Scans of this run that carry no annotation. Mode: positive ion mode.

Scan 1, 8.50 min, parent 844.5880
peaks = [(844.593,100),(842.595,14),(841.585,14),(226.952,10),(841.660,7),(532.396,6),(714.512,5),(158.969,5),(259.205,5),(843.052,5),(247.170,4),(416.799,4),(610.324,4),(770.547,4),(495.376,4),(422.236,4),(841.120,4),(842.967,4)]

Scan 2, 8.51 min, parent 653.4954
peaks = [(401.228,100),(653.501,83),(371.238,54),(651.498,22),(399.212,17),(313.205,16),(158.960,11),(650.486,11),(241.108,11),(317.174,11),(605.431,10),(337.107,10),(603.969,9),(342.213,9),(402.225,8),(296.761,8),(400.218,8),(403.250,8)]

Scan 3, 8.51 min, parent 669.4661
peaks = [(669.466,100),(667.492,3),(666.485,2),(226.951,2),(365.143,2),(417.222,2),(667.138,1),(667.950,1),(576.506,1),(265.960,1),(647.784,1),(665.959,1),(385.206,1),(665.811,1),(283.294,1),(333.198,1),(386.206,1),(413.264,1)]

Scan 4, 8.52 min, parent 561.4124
peaks = [(561.410,100),(559.385,20),(166.089,13),(349.194,12),(495.385,11),(303.160,11),(275.120,10),(266.218,10),(226.952,10),(546.070,9),(149.122,9),(253.142,9),(312.316,9),(305.178,9),(558.487,9),(261.147,9),(524.462,9),(249.102,9)]

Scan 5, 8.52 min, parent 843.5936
peaks = [(843.591,100),(841.580,13),(841.640,10),(840.574,6),(430.909,5),(841.093,5),(839.565,5),(659.468,4),(226.950,4),(654.875,4),(366.142,4),(840.554,4),(257.080,4),(840.702,4),(364.929,3),(705.436,3),(438.943,3),(705.524,3)]

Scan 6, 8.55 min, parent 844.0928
peaks = [(844.092,100),(841.594,20),(842.591,10),(226.952,9),(808.552,7),(391.202,7),(841.658,6),(265.960,5),(666.771,5),(838.513,5),(385.245,5),(777.551,5),(840.331,4),(362.929,4),(585.450,4),(437.274,4),(685.488,4),(819.029,4)]

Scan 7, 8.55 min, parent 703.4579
peaks = [(669.464,100),(669.966,89),(701.503,62),(670.467,36),(670.968,24),(430.916,20),(226.953,20),(671.487,17),(365.139,15),(417.221,12),(700.492,11),(699.512,11),(294.939,10),(445.257,10),(362.925,9),(261.117,9),(443.315,9),(668.960,8)]

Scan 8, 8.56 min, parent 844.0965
peaks = [(844.094,100),(841.584,15),(226.948,11),(842.585,7),(775.540,5),(822.265,5),(362.926,4),(587.345,4),(779.568,4),(615.429,4),(158.960,3),(183.884,3),(477.405,3),(809.558,3),(822.921,3),(571.417,3),(839.748,3),(379.205,3)]

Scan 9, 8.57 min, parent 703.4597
peaks = [(669.466,100),(669.964,73),(670.471,53),(226.950,27),(701.495,26),(670.971,14),(365.133,12),(417.223,9),(700.469,9),(700.512,8),(671.464,8),(158.964,7),(699.513,7),(701.418,7),(669.777,6),(362.928,5),(227.955,5),(699.616,5)]

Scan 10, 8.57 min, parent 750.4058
peaks = [(709.381,100),(711.377,48),(710.384,38),(712.386,32),(693.347,25),(387.206,20),(695.342,17),(331.143,16),(685.435,16),(669.467,15),(748.523,13),(694.348,11),(653.328,11),(669.965,9),(686.444,8),(747.554,8),(713.382,7),(677.333,7)]

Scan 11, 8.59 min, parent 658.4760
peaks = [(401.230,100),(658.471,58),(402.232,33),(655.445,17),(173.157,13),(411.353,12),(115.112,10),(214.155,9),(403.235,8),(656.472,8),(495.263,8),(485.338,8),(654.938,8),(399.218,7),(429.280,7),(387.257,7),(551.323,7),(231.200,6)]

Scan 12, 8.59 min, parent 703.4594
peaks = [(669.464,100),(669.967,78),(670.469,40),(701.494,28),(226.953,15),(670.969,14),(663.452,8),(700.492,7),(430.913,6),(417.226,6),(669.569,6),(669.858,5),(701.217,5),(700.529,5),(607.402,5),(699.492,4),(362.930,4),(365.133,4)]

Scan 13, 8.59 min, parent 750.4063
peaks = [(709.379,100),(711.383,60),(710.380,40),(712.381,16),(748.515,15),(685.437,14),(693.347,14),(669.476,12),(694.356,11),(387.210,10),(686.434,10),(747.524,9),(695.346,9),(746.555,9),(727.487,7),(653.312,6),(331.153,6),(521.229,5)]

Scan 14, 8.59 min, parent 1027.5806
peaks = [(365.137,100),(366.139,27),(685.432,16),(686.438,7),(158.968,6),(226.951,5)]

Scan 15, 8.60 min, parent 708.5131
peaks = [(495.266,100),(607.392,62),(439.205,61),(365.137,48),(551.324,48),(670.974,41),(670.466,41),(663.450,36),(608.385,29),(496.273,28),(669.980,25),(706.156,22),(705.994,22),(383.138,22),(427.230,18),(552.336,17),(429.258,16),(440.204,16)]

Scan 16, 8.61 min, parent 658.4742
peaks = [(401.229,100),(658.470,44),(402.237,22),(656.455,13),(173.154,12),(607.396,11),(655.442,11),(214.157,10),(551.331,9),(655.498,9),(495.264,8),(654.947,8),(401.295,7),(439.202,7),(371.243,6),(399.235,6),(313.195,6),(411.366,6)]

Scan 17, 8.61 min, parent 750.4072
peaks = [(709.380,100),(711.379,55),(710.384,50),(685.432,16),(712.385,15),(748.518,14),(695.346,13),(471.151,12),(693.355,11),(331.146,9),(669.961,9),(669.467,7),(747.528,6),(694.350,6),(431.119,5),(696.353,5),(333.083,5),(447.145,5)]

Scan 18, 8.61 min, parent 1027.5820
peaks = [(365.136,100),(366.139,18),(685.436,14),(686.456,8),(243.099,6),(367.143,6),(226.949,5),(686.450,4),(1025.719,4)]

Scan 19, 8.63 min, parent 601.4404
peaks = [(317.170,100),(318.173,43),(601.436,19),(319.185,17),(599.443,13),(345.199,12),(315.154,9),(347.222,9),(346.200,8),(599.423,8),(147.154,7),(200.957,6),(303.141,6),(320.191,5),(229.101,5),(193.108,5),(177.098,5),(233.146,5)]

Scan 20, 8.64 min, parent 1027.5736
peaks = [(365.133,100),(366.136,39),(685.434,11),(686.433,9),(367.195,7),(365.220,6),(1023.700,6),(243.101,5),(226.953,5),(365.195,5),(249.145,5),(362.228,5)]

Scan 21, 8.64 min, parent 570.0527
peaks = [(570.054,100),(226.950,34),(158.962,25),(567.396,14),(567.439,13),(301.174,12),(454.203,11),(315.154,10),(523.695,10),(364.135,10),(565.484,10),(299.156,9),(566.881,9),(565.839,9),(214.150,8),(265.973,8),(327.191,8),(326.293,8)]

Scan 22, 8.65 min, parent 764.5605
peaks = [(764.558,100),(482.301,8),(486.290,8),(348.287,6),(761.558,6),(728.010,5),(699.478,4),(252.133,4),(602.507,4),(762.506,4),(289.109,4),(429.261,4),(485.289,4),(513.324,3),(401.272,3),(763.013,3),(121.001,3),(761.510,3)]

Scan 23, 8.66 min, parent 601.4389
peaks = [(317.171,100),(318.174,19),(601.439,15),(345.202,9),(599.430,6),(319.194,5),(77.913,5),(365.179,5),(163.147,4)]

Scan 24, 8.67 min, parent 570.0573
peaks = [(570.054,100),(226.951,22),(566.883,9),(327.091,9),(158.959,9),(493.711,7),(159.136,7),(329.198,7),(331.226,7),(289.176,7),(480.261,7),(568.468,6),(147.118,6),(228.962,6),(217.121,6),(274.219,6),(551.051,6),(301.207,6)]

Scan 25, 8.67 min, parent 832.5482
peaks = [(764.557,100),(765.555,42),(829.586,26),(830.599,23),(766.575,21),(801.461,12),(520.326,11),(689.974,11),(237.109,11),(632.455,11),(107.093,11),(436.321,10),(573.364,10),(305.181,10),(190.906,10),(207.819,10),(773.445,10),(513.407,9)]

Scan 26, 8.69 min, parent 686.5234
peaks = [(553.394,100),(683.487,86),(401.227,71),(429.267,71),(313.187,56),(667.125,49),(684.491,45),(431.283,42),(684.553,40),(621.460,39),(209.080,38),(554.384,36),(430.266,36),(226.952,35),(158.974,29),(405.262,28),(631.417,28),(683.145,28)]

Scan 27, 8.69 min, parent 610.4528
peaks = [(607.439,100),(359.220,60),(259.173,50),(607.935,48),(608.452,47),(192.173,46),(257.113,46),(331.206,45),(339.050,43),(590.064,43),(576.908,41),(284.262,40),(331.151,40),(260.115,39),(132.985,39),(227.204,39),(545.309,39),(532.953,37)]

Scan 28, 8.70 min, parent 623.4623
peaks = [(621.449,100),(623.463,35),(211.094,32),(395.368,21),(317.174,16),(553.397,12),(226.940,12),(313.180,12),(297.299,11),(337.113,10),(587.416,10),(554.411,10),(620.453,10),(209.085,10),(235.165,9),(354.847,9),(281.146,9),(341.204,9)]

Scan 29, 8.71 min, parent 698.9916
peaks = [(698.988,100),(697.484,39),(226.948,16),(669.468,11),(362.926,10),(695.555,9),(695.514,9),(629.459,8),(149.101,7),(417.221,7),(474.491,7),(165.158,6),(285.256,6),(384.277,6),(633.453,6),(697.311,6),(696.515,6),(696.980,6)]

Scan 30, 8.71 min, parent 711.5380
peaks = [(711.534,100),(164.920,27),(401.231,26),(431.275,24),(644.444,20),(643.423,19),(429.275,17),(708.522,14),(233.074,13),(366.143,12),(645.448,11),(372.238,11),(613.907,10),(646.461,10),(707.502,10),(64.885,10),(239.127,10),(147.008,9)]

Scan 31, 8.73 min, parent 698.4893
peaks = [(698.489,100),(226.951,10),(417.224,5),(362.922,4),(695.512,3),(696.972,2),(446.266,2),(386.299,2),(445.256,2),(324.997,2),(498.525,2),(693.505,2),(696.649,2),(321.158,2),(658.184,2),(675.324,2),(326.281,2),(357.088,2)]

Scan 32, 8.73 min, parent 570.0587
peaks = [(570.062,100),(567.440,13),(158.963,11),(226.953,9),(291.203,9),(539.138,8),(287.167,7),(295.226,7),(568.436,7),(531.225,6),(417.353,6),(545.059,6),(556.826,6),(568.394,5),(158.982,5),(207.096,5),(228.961,5),(505.905,5)]

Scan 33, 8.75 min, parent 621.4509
peaks = [(621.451,100),(211.093,15),(619.458,15),(362.241,8),(618.484,8),(433.334,8),(619.409,7),(434.350,6),(164.920,6),(433.340,6),(451.353,6),(601.750,6),(336.190,5),(201.237,5),(363.206,5),(428.274,5),(619.573,5),(473.980,5)]

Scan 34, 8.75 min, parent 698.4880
peaks = [(698.489,100),(696.986,3),(417.220,2),(695.532,2),(696.520,2),(694.515,2),(415.245,1),(226.953,1),(696.576,1),(696.665,1),(695.714,1),(633.479,1),(696.168,1),(362.929,1),(661.965,1),(690.116,1),(255.229,1),(430.913,1)]

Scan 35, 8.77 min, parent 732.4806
peaks = [(698.986,100),(698.489,85),(699.489,62),(730.540,39),(729.531,35),(699.993,13),(729.988,12),(301.225,11),(438.315,11),(728.530,9),(609.412,9),(672.411,8),(430.932,8),(698.714,8),(728.755,8),(216.929,8),(503.068,8),(669.444,8)]

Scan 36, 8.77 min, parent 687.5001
peaks = [(685.491,100),(685.436,74),(684.486,61),(402.237,31),(405.228,25),(683.475,23),(683.959,21),(684.961,21),(231.199,20),(271.921,16),(142.940,14),(267.158,14),(115.111,14),(401.230,14),(430.914,14),(676.920,14),(232.213,13),(417.216,13)]

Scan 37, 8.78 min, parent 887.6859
peaks = [(887.675,100),(885.642,28),(885.742,13),(631.413,13),(633.433,12),(629.395,11),(632.417,10),(513.336,10),(601.340,9),(545.410,9),(884.616,9),(430.346,8),(516.334,8),(627.393,8),(546.419,8),(883.665,7),(884.742,7),(233.112,7)]

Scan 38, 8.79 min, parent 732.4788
peaks = [(698.486,100),(698.990,46),(699.486,33),(699.987,12),(729.534,10),(158.961,8),(226.950,8),(730.535,8),(700.484,4),(294.939,4),(473.283,4)]

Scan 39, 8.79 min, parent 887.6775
peaks = [(887.675,100),(885.643,21),(631.415,15),(164.922,11),(843.573,10),(884.644,10),(158.960,9),(226.948,9),(575.434,8),(430.919,7),(883.634,7),(611.383,7),(884.602,7),(459.258,7),(883.660,7),(629.398,7),(603.337,6),(207.124,6)]

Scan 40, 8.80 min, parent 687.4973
peaks = [(685.495,100),(685.432,81),(173.153,43),(684.480,27),(214.155,25),(431.288,22),(402.236,21),(401.233,20),(231.198,20),(684.961,20),(683.475,19),(403.237,18),(271.921,17),(429.262,16),(404.241,16),(311.227,15),(115.114,14),(683.963,14)]

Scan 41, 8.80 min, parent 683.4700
peaks = [(683.468,100),(401.227,57),(173.157,41),(681.474,32),(365.130,28),(429.254,25),(402.228,23),(681.513,23),(427.245,23),(366.143,21),(403.245,20),(617.404,18),(403.208,17),(651.440,16),(680.452,16),(214.154,16),(337.106,16),(371.155,16)]

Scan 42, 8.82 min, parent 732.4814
peaks = [(698.486,100),(698.990,79),(699.491,33),(699.986,17),(729.533,14),(226.951,10),(698.575,7),(698.836,5),(698.893,5),(361.244,5),(730.587,5),(730.535,4),(697.989,4),(730.977,4),(475.348,4),(476.335,4),(730.143,4),(475.303,4)]

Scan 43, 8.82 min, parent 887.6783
peaks = [(887.676,100),(885.626,19),(631.419,16),(884.651,11),(265.962,11),(226.953,10),(856.583,8),(629.401,7),(350.206,7),(883.702,7),(327.215,7),(632.416,6),(430.928,6),(447.261,6),(685.468,6),(279.239,6),(615.391,6),(885.971,6)]

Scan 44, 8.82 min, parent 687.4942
peaks = [(685.496,100),(687.499,62),(685.441,60),(683.963,54),(401.231,49),(405.269,43),(684.473,41),(185.137,40),(173.153,38),(231.197,30),(403.246,29),(271.923,27),(429.261,27),(117.087,26),(375.218,25),(265.967,23),(431.281,22),(683.476,22)]

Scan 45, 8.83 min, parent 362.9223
peaks = [(158.966,100),(155.107,29),(243.097,27),(58.921,26),(333.199,25),(301.784,24),(226.954,24),(360.223,22),(257.199,22),(181.094,22),(361.265,21),(245.114,20),(190.169,19),(228.955,19),(295.109,19),(90.981,19),(361.231,18),(49.945,18)]

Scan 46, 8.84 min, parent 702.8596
peaks = [(698.991,100),(699.492,82),(699.991,31),(700.497,14),(698.489,9),(226.953,6)]

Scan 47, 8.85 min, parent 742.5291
peaks = [(742.524,100),(265.962,58),(226.948,56),(739.541,46),(401.942,38),(740.548,34),(485.285,33),(461.252,27),(486.287,27),(399.757,24),(675.492,24),(740.216,22),(431.234,21),(673.492,21),(698.498,21),(469.926,21),(716.168,21),(336.930,19)]

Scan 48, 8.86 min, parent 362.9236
peaks = [(226.950,100),(158.964,70),(163.092,61),(206.135,44),(157.029,41),(361.219,39),(293.181,36),(107.087,34),(160.973,34),(243.096,33),(335.178,33),(231.126,33),(317.217,33),(207.115,32),(305.209,32),(328.003,32),(221.227,30),(295.150,30)]

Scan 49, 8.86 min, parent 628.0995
peaks = [(628.095,100),(317.171,25),(365.137,21),(347.221,20),(371.257,19),(626.446,17),(563.427,16),(373.256,15),(626.172,15),(625.934,15),(226.944,14),(313.277,13),(591.479,13),(623.049,13),(372.242,12),(559.375,12),(217.074,12),(374.246,12)]

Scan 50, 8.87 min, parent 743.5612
peaks = [(743.560,100),(485.287,35),(265.958,21),(226.950,17),(741.535,16),(487.293,15),(486.284,13),(698.478,13),(251.093,12),(327.153,10),(430.262,10),(471.298,10),(739.547,10),(393.281,9),(403.226,9),(739.031,9),(740.162,9),(371.266,9)]

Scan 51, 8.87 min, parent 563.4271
peaks = [(226.952,100),(563.426,71),(561.438,44),(158.965,32),(211.098,11),(430.498,11),(561.883,10),(348.009,9),(499.398,9),(488.311,9),(549.495,9),(223.098,9),(560.384,9),(283.174,9),(275.229,8),(135.095,8),(279.065,8),(362.991,8)]

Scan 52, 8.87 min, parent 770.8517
peaks = [(226.952,100),(767.593,55),(768.599,31),(498.900,30),(362.929,28),(699.497,28),(767.856,23),(265.966,21),(299.172,18),(768.539,17),(430.915,17),(371.243,16),(431.918,16),(699.091,16),(149.096,15),(698.986,15),(337.148,15),(709.503,15)]

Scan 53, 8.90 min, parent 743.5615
peaks = [(741.530,100),(743.558,96),(226.950,66),(265.962,53),(486.301,23),(487.299,23),(489.337,20),(740.530,20),(469.918,18),(739.543,18),(365.137,17),(741.684,17),(673.538,17),(173.152,16),(128.952,16),(610.939,15),(423.320,15),(107.013,15)]

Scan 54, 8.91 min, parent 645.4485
peaks = [(233.077,100),(389.222,43),(643.463,38),(335.186,27),(387.229,22),(333.160,22),(129.989,21),(333.214,21),(232.911,20),(331.177,19),(363.225,19),(179.114,18),(213.169,18),(332.191,18),(303.164,18),(605.457,18),(304.972,17),(365.185,17)]

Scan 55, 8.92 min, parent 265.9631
peaks = [(249.143,100),(239.851,44),(221.850,43),(249.185,39),(129.986,37),(81.940,36),(158.964,34),(222.128,32),(254.902,32),(80.089,31),(225.842,31),(242.878,31),(209.084,29),(223.140,25),(157.079,24),(250.153,24),(208.116,23),(220.859,23)]

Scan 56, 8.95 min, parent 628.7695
peaks = [(628.770,100),(345.203,43),(373.233,40),(361.231,33),(626.476,29),(317.200,27),(226.958,24),(563.469,23),(626.028,23),(319.186,22),(312.279,21),(596.400,19),(482.350,19),(626.754,19),(563.419,18),(591.534,18),(594.551,18),(545.367,18)]

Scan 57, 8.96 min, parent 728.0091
peaks = [(728.010,100),(698.491,23),(708.582,18),(725.522,17),(685.453,17),(547.534,16),(262.255,13),(661.450,11),(698.988,10),(280.267,9),(699.489,9),(469.293,9),(725.753,8),(709.570,8),(593.458,8),(725.155,8),(546.528,7),(389.915,7)]

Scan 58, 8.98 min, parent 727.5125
peaks = [(727.511,100),(723.574,11),(725.514,10),(724.581,8),(706.159,8),(685.441,6),(725.993,6),(725.573,6),(725.177,6),(471.322,5),(686.430,5),(724.837,5),(724.272,4),(262.257,4),(365.141,4),(708.581,4),(725.013,4),(237.118,4)]

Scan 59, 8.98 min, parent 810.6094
peaks = [(810.608,100),(129.984,29),(808.596,27),(226.953,19),(777.575,18),(529.320,17),(807.579,16),(296.143,16),(782.259,16),(727.003,15),(807.632,14),(271.948,14),(727.072,14),(266.986,14),(807.295,14),(122.122,13),(133.984,13),(554.347,13)]

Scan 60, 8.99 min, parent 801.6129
peaks = [(799.564,100),(226.952,87),(799.625,77),(797.608,64),(798.603,39),(430.910,36),(169.063,34),(798.505,32),(519.290,29),(528.978,29),(797.836,29),(797.736,28),(353.075,28),(165.049,27),(778.531,27),(456.852,27),(488.872,27),(232.226,26)]

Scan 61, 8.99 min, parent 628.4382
peaks = [(628.438,100),(625.454,32),(626.479,30),(625.495,26),(346.211,20),(226.955,17),(318.214,16),(361.239,15),(561.439,15),(481.452,14),(609.745,14),(349.225,13),(373.237,13),(270.085,13),(626.435,13),(593.443,12),(354.056,12),(262.115,12)]

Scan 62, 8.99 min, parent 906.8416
peaks = [(903.663,100),(226.949,67),(362.925,59),(904.634,47),(498.912,34),(401.931,31),(430.914,30),(431.924,30),(902.656,30),(904.688,28),(905.173,26),(634.882,23),(904.171,20),(581.825,18),(903.123,17),(873.124,17),(891.222,17),(309.992,17)]

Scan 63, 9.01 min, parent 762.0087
peaks = [(727.508,100),(728.009,63),(759.560,35),(759.574,28),(728.510,25),(758.580,22),(158.970,13),(729.019,12),(729.543,12),(501.288,10),(729.511,10),(226.952,10),(728.090,10),(636.691,9),(689.948,9),(392.073,9),(637.373,9),(315.156,9)]

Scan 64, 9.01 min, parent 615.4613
peaks = [(317.174,100),(361.231,63),(615.453,28),(613.492,28),(613.419,24),(593.209,20),(318.169,20),(158.977,19),(305.276,19),(129.993,19),(373.278,17),(318.217,17),(580.410,17),(200.077,16),(249.028,16),(249.065,16),(376.258,16),(147.119,16)]

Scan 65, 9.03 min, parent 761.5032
peaks = [(727.507,100),(728.513,28),(728.010,27),(759.549,16),(758.592,12),(757.579,11),(758.533,10),(226.948,9),(727.004,9),(352.913,8),(726.498,7),(265.962,7),(729.014,6),(325.218,6),(469.927,6),(365.135,6),(727.075,6),(291.207,6)]

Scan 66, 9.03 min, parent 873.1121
peaks = [(873.117,100),(226.952,59),(869.639,40),(265.960,29),(362.925,26),(870.631,26),(870.669,24),(469.927,22),(430.903,21),(559.515,20),(430.936,19),(401.925,18),(605.893,18),(261.217,17),(702.845,16),(843.591,15),(599.491,15),(536.328,14)]

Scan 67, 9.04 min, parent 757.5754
peaks = [(727.505,100),(757.578,38),(728.005,33),(728.511,31),(755.567,18),(755.000,14),(471.295,13),(660.450,12),(755.610,11),(215.086,10),(473.280,9),(365.144,9),(447.271,9),(373.250,8),(499.279,8),(724.038,8),(696.518,7),(755.470,7)]

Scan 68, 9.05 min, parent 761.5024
peaks = [(728.016,100),(727.509,90),(728.514,29),(759.560,20),(729.013,13),(757.519,12),(226.949,12),(757.576,10),(758.536,8),(729.525,7),(730.007,7),(759.656,6),(758.584,6),(265.962,5),(315.241,5),(310.093,4),(429.278,4),(475.010,4)]

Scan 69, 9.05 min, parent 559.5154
peaks = [(559.516,100),(421.212,22),(466.841,20),(277.165,20),(234.124,19),(321.143,17),(233.108,17),(526.473,16),(247.083,16),(361.266,16),(542.388,16),(287.112,15),(557.351,15),(126.975,14),(198.009,14),(444.368,14),(267.151,13),(496.338,13)]

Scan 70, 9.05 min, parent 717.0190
peaks = [(713.543,100),(713.486,89),(714.528,74),(226.950,66),(714.484,60),(371.238,53),(173.153,46),(693.054,40),(261.284,36),(175.141,35),(432.287,34),(497.060,34),(713.666,34),(231.197,33),(408.153,33),(247.167,32),(336.937,32),(457.301,32)]

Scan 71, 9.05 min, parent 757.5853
peaks = [(727.511,100),(728.009,50),(757.582,30),(728.512,25),(226.950,11),(755.594,10),(365.140,10),(755.535,10),(158.962,9),(503.304,8),(755.015,8),(265.961,8),(729.013,7),(755.547,7),(753.636,7),(460.154,6),(754.614,6),(367.224,6)]

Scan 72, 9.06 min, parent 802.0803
peaks = [(799.622,100),(226.952,33),(800.538,32),(362.929,24),(798.588,18),(802.092,18),(430.911,16),(728.003,15),(767.549,13),(779.717,11),(601.439,10),(798.622,10),(693.579,10),(200.949,9),(242.937,9),(756.055,9),(559.319,9),(786.656,9)]

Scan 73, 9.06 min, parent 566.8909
peaks = [(226.950,100),(158.964,35),(362.932,33),(563.466,13),(430.919,11),(282.288,11),(393.365,11),(106.049,9),(265.956,9),(281.143,9),(543.027,9),(363.932,9),(501.361,9),(192.000,9),(431.931,9),(564.401,9),(237.083,8),(90.973,8)]

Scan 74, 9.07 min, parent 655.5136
peaks = [(655.513,100),(653.514,31),(653.458,15),(345.212,12),(221.077,11),(226.961,11),(314.207,11),(401.243,11),(236.178,10),(346.210,10),(582.812,10),(283.254,10),(343.175,10),(468.670,10),(653.768,10),(399.263,9),(78.954,9),(163.115,9)]

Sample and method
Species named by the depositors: Homo sapiens
Acquired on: maXis
Study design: Swab samples were collected from a laptop surface and analysed by LC-MS/MS to profile surface chemistry.
Preparation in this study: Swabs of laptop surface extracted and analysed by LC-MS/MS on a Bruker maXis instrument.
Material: laptop surface swab
Setting: laptop surface
Dataset: laptop v3
MassIVE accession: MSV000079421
